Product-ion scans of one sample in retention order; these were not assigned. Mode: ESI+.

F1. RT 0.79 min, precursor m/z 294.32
abundant [above 50% of base peak]:
202.10; 221.63
less abundant [15-50%]:
196.69; 294.32
low abundance [below 15%]:
83.00; 87.39; 87.42; 162.14; 196.60; 196.76; 197.51; 202.01

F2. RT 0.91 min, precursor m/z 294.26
abundant [above 50% of base peak]:
202.10; 221.64
less abundant [15-50%]:
73.56; 196.69; 294.25
low abundance [below 15%]:
83.01; 87.42; 196.61; 196.77; 202.01; 202.18

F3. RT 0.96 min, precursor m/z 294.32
abundant [above 50% of base peak]:
202.10; 221.63; 294.31
less abundant [15-50%]:
73.58; 196.68; 202.02; 202.18
low abundance [below 15%]:
83.00; 87.41; 184.01; 196.60; 196.63; 196.76; 294.34

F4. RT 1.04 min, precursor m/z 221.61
abundant [above 50% of base peak]:
202.10; 221.61
less abundant [15-50%]:
73.57; 196.69
low abundance [below 15%]:
57.64; 83.00; 87.39; 87.42; 100.37; 184.02; 196.61; 196.77; 202.01; 214.12

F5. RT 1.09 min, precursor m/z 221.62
abundant [above 50% of base peak]:
202.10; 221.62
less abundant [15-50%]:
196.69
low abundance [below 15%]:
61.91; 69.22; 73.58; 83.00; 87.42; 184.01; 196.61; 196.77; 201.74; 202.18; 202.43

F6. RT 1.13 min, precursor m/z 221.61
abundant [above 50% of base peak]:
202.09; 221.61
less abundant [15-50%]:
73.58; 196.69
low abundance [below 15%]:
60.18; 83.00; 87.42; 111.31; 172.84; 184.01; 196.61; 196.77; 202.01; 202.18

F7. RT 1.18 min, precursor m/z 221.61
abundant [above 50% of base peak]:
202.10; 221.62
less abundant [15-50%]:
196.69
low abundance [below 15%]:
73.58; 73.58; 73.59; 83.00; 87.42; 196.61; 196.64; 196.73; 196.77; 202.01; 202.18

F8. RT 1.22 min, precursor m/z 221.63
abundant [above 50% of base peak]:
202.10; 221.63
less abundant [15-50%]:
196.69
low abundance [below 15%]:
73.58; 83.00; 87.42; 89.77; 184.01; 188.45; 196.61; 196.77; 202.18; 209.49; 213.91

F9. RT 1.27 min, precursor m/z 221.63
abundant [above 50% of base peak]:
202.10; 221.63
less abundant [15-50%]:
196.69
low abundance [below 15%]:
73.59; 83.00; 87.42; 196.61; 196.64; 196.74; 196.77; 202.02; 202.08; 202.12; 202.19

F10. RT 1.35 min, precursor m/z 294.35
abundant [above 50% of base peak]:
202.10; 221.63
less abundant [15-50%]:
196.69; 202.18; 294.32
low abundance [below 15%]:
73.58; 73.58; 83.00; 87.42; 196.61; 196.64; 196.77; 202.02; 294.36

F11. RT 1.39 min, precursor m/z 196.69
abundant [above 50% of base peak]:
55.41; 73.58; 196.69
less abundant [15-50%]:
83.00; 87.42; 196.61; 196.64; 196.73; 196.77
low abundance [below 15%]:
87.39; 87.44; 107.44; 140.90; 183.94

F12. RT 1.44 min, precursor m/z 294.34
abundant [above 50% of base peak]:
202.10; 221.63
less abundant [15-50%]:
73.58; 196.69; 294.32
low abundance [below 15%]:
83.00; 87.42; 196.61; 196.64; 196.74; 196.77; 202.02; 202.19; 294.36

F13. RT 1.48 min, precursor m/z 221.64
abundant [above 50% of base peak]:
202.10; 221.64
less abundant [15-50%]:
196.69
low abundance [below 15%]:
73.57; 78.85; 83.00; 87.42; 137.10; 140.90; 196.61; 196.77; 196.82; 198.76; 202.91

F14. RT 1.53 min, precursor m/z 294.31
abundant [above 50% of base peak]:
202.10; 221.63
less abundant [15-50%]:
196.69; 202.01; 294.30
low abundance [below 15%]:
73.57; 87.42; 196.61; 196.64; 196.74; 196.77; 202.18; 221.61; 221.66

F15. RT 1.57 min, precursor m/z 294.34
abundant [above 50% of base peak]:
202.10; 221.63
less abundant [15-50%]:
73.58; 196.68; 294.33
low abundance [below 15%]:
83.00; 87.41; 87.44; 196.60; 196.73; 196.76; 202.01; 202.18

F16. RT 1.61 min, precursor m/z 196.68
abundant [above 50% of base peak]:
196.69
less abundant [15-50%]:
55.41; 73.58; 73.58; 73.59; 83.00; 87.42; 196.61; 196.64; 196.74; 196.77
low abundance [below 15%]:
87.39; 87.44; 184.00

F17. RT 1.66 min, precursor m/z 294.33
abundant [above 50% of base peak]:
202.10; 221.63
less abundant [15-50%]:
73.58; 196.69; 294.33
low abundance [below 15%]:
83.00; 87.42; 196.60; 196.64; 196.74; 196.77; 202.01; 202.12; 202.18

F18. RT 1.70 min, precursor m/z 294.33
abundant [above 50% of base peak]:
202.10; 221.63
less abundant [15-50%]:
73.58; 196.68; 202.18; 294.33
low abundance [below 15%]:
87.41; 87.44; 196.60; 196.63; 196.73; 196.76; 202.01; 294.36

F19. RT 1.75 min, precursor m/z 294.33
abundant [above 50% of base peak]:
202.10; 221.63
less abundant [15-50%]:
73.57; 196.69; 294.29
low abundance [below 15%]:
83.00; 87.42; 196.60; 196.64; 196.70; 196.73; 196.77; 202.02; 202.18

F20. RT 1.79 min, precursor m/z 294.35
abundant [above 50% of base peak]:
202.10; 221.63
less abundant [15-50%]:
196.68; 202.01; 294.31
low abundance [below 15%]:
73.58; 83.00; 87.42; 184.00; 196.60; 196.76; 202.18

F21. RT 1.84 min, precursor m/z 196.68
abundant [above 50% of base peak]:
73.57; 196.68
less abundant [15-50%]:
55.41; 83.00; 87.41; 196.60; 196.63; 196.76
low abundance [below 15%]:
87.39; 87.44; 183.92; 196.55; 196.67; 196.73

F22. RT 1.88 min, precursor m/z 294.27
abundant [above 50% of base peak]:
202.10; 221.64; 294.29
less abundant [15-50%]:
73.57; 196.69
low abundance [below 15%]:
83.00; 87.39; 87.42; 196.61; 196.64; 196.73; 196.77; 202.02; 202.18

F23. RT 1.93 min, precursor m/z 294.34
abundant [above 50% of base peak]:
202.10; 221.63
less abundant [15-50%]:
73.58; 196.68; 294.33
low abundance [below 15%]:
83.00; 87.41; 87.44; 196.60; 196.63; 196.76; 202.02; 202.08; 202.18

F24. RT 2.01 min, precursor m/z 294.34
abundant [above 50% of base peak]:
202.10; 221.63
less abundant [15-50%]:
196.68; 294.35
low abundance [below 15%]:
73.59; 83.00; 87.42; 87.44; 196.60; 196.76

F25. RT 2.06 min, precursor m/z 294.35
abundant [above 50% of base peak]:
202.10; 221.64
less abundant [15-50%]:
196.68; 202.18; 294.33
low abundance [below 15%]:
73.58; 83.00; 87.41; 196.60; 196.63; 196.73; 196.76; 202.01; 294.36

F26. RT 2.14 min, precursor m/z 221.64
abundant [above 50% of base peak]:
202.10; 221.64
less abundant [15-50%]:
196.68; 202.18
low abundance [below 15%]:
73.59; 83.00; 87.41; 140.89; 183.26; 196.60; 196.76; 200.47; 202.02; 215.85

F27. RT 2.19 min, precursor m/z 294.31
abundant [above 50% of base peak]:
202.10; 221.63
less abundant [15-50%]:
73.57; 196.68; 202.18; 294.29
low abundance [below 15%]:
83.00; 87.42; 196.60; 196.76; 202.02; 294.35

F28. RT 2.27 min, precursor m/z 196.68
abundant [above 50% of base peak]:
55.41; 196.68
less abundant [15-50%]:
73.59; 73.59; 83.00; 87.39; 87.41; 196.60; 196.63; 196.73; 196.76
low abundance [below 15%]:
73.58; 184.00; 196.65

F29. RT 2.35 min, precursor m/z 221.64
abundant [above 50% of base peak]:
202.10; 221.64
less abundant [15-50%]:
196.68; 202.18
low abundance [below 15%]:
73.59; 83.01; 87.41; 90.02; 115.09; 129.84; 148.88; 196.60; 196.76; 218.02

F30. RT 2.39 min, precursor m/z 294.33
abundant [above 50% of base peak]:
202.10; 221.63
less abundant [15-50%]:
196.68; 294.35
low abundance [below 15%]:
73.59; 83.00; 87.41; 183.78; 196.60; 196.76

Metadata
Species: Actinomycetes
Study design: Actinomycete strains were extracted with different solvents and profiled by LC-MS/MS to mine peptides and other novel compounds. The design compares extracts of several strains and extraction fractions.
Title: T ISH SEVEN STRAIN MODELLING
